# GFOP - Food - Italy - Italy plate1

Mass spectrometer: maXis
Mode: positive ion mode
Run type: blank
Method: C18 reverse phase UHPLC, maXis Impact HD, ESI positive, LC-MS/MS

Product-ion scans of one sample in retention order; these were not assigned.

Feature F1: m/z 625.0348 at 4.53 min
{622.029(1000); 623.031(173); 540.006(110); 477.988(41); 558.015(39); 393.969(23); 475.993(22)}

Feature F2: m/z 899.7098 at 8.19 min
{899.708(1000); 617.465(79); 600.504(76); 599.507(49); 621.472(47); 622.483(46); 121.100(46)}

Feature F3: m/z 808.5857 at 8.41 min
{184.073(1000); 808.578(251); 146.980(208); 625.517(201); 749.507(148); 207.999(86); 750.512(71); 603.532(62); 627.537(59); 626.518(56)}

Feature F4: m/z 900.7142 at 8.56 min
{900.716(1000); 621.481(199); 599.506(120); 622.484(86); 184.073(74); 617.452(70); 595.472(66); 600.499(65); 596.478(44); 351.134(44)}

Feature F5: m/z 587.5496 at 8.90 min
{587.548(1000); 558.011(48)}

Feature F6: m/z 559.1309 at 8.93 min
{559.131(1000); 357.067(100); 301.061(85); 225.065(62); 299.063(55); 223.062(54); 227.040(50); 285.010(41); 225.042(41); 226.050(40)}

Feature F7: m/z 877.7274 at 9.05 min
{874.700(1000); 877.732(801); 875.700(451); 873.694(435); 595.472(404); 599.499(262); 261.220(222); 596.480(206); 597.479(136); 600.503(117)}

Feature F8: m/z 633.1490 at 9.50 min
{633.150(1000); 357.069(120); 223.062(74); 355.069(64); 299.063(62); 356.068(51); 224.063(41); 285.009(41); 225.040(39); 225.060(39)}

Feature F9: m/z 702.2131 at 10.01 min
{355.070(1000); 359.029(559); 223.063(484); 299.063(469); 356.070(330); 371.102(274); 285.011(246); 357.068(233); 429.089(228); 225.043(195)}

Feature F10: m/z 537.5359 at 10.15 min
{282.278(1000); 281.290(188); 299.301(157); 283.276(125); 363.174(48)}

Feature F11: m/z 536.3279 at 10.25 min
{282.280(1000); 365.166(768); 309.106(449); 253.043(343); 283.282(228); 366.171(186); 299.306(142); 281.294(139); 310.109(113); 421.230(93)}

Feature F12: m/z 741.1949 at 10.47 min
{299.062(1000); 359.028(580); 239.094(373); 149.044(329); 167.055(316); 415.035(312); 300.062(307); 355.070(287); 225.042(279); 360.027(143)}

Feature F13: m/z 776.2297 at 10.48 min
{355.071(1000); 184.073(701); 299.061(433); 359.029(374); 371.098(329); 223.063(302); 208.204(245); 429.089(245); 356.070(243); 285.009(241)}

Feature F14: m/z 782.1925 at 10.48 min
{184.073(1000); 782.189(191); 357.072(61); 601.528(42); 125.001(36); 359.068(33); 355.071(29); 362.011(27); 358.071(26); 356.067(25)}

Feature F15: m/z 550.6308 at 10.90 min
{124.086(1000); 144.981(231); 158.153(196); 217.104(170); 550.628(162); 121.965(117); 146.980(112); 125.086(96); 537.536(95); 195.088(92)}

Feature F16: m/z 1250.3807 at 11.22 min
{1250.383(1000); 309.278(737); 310.282(162); 265.253(74); 283.261(48); 1247.415(47); 1248.380(43); 1247.909(37); 353.305(31); 311.285(30)}

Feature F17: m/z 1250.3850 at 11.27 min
{1250.380(1000); 309.279(638); 310.280(125); 1247.903(48); 1248.404(47); 1247.396(36); 247.239(31); 1246.868(27); 311.289(24); 613.427(23)}

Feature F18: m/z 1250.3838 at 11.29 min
{1250.382(1000); 309.279(650); 310.282(132); 1248.397(61); 1247.906(56); 265.252(51); 353.307(33); 1247.389(33); 266.251(24); 525.374(22)}

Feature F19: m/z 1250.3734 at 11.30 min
{1250.385(1000); 309.279(647); 310.281(181); 1247.412(54); 265.255(47); 311.290(42); 1248.399(36); 701.487(33); 525.375(32); 1247.900(28)}

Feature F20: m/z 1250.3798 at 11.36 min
{1250.382(1000); 309.279(576); 310.283(116); 1247.897(58); 1247.376(32); 283.272(27); 1248.382(26); 657.448(22); 353.308(21); 135.112(20)}

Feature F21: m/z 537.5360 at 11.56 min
{282.281(1000); 281.293(148); 283.280(147); 299.305(111); 300.306(82); 381.798(46)}

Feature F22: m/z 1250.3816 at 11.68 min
{1250.383(1000); 309.278(360); 310.282(96); 1247.402(29); 1248.413(27); 1247.884(18); 701.485(15); 441.354(15); 569.407(13); 283.260(12)}

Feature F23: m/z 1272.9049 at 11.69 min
{1272.895(1000); 309.276(571); 310.283(87); 1269.920(74); 311.285(45)}

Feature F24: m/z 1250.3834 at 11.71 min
{1250.383(1000); 309.278(383); 310.282(87); 1247.898(49); 265.252(36); 1248.405(27); 1247.392(25); 311.295(16); 283.265(13); 266.254(11)}

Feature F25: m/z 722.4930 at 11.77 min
{685.436(1000); 551.328(927); 607.391(905); 495.266(774); 663.454(573); 608.393(426); 552.331(394); 664.457(374); 686.439(248); 496.270(227)}

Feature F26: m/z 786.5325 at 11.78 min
{184.073(1000); 124.087(876); 125.082(353); 663.453(240); 607.392(217); 551.330(156); 495.264(136); 608.387(95); 664.450(87); 123.090(86)}

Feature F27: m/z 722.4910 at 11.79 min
{551.327(1000); 685.435(881); 495.266(799); 607.392(725); 663.454(590); 552.332(319); 664.458(312); 608.395(289); 686.438(241); 496.268(189)}

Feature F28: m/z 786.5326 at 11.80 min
{184.072(1000); 124.086(487); 125.084(214); 607.395(124); 663.454(89); 608.392(79); 551.326(69); 185.076(57); 664.453(44); 125.000(43)}

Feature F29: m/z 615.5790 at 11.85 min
{615.580(1000); 613.419(55)}

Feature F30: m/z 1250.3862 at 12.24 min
{1250.384(1000); 309.278(286); 310.282(62); 1247.896(32); 1248.405(23); 1247.395(18); 265.251(17); 114.095(12); 153.136(11); 109.101(10)}
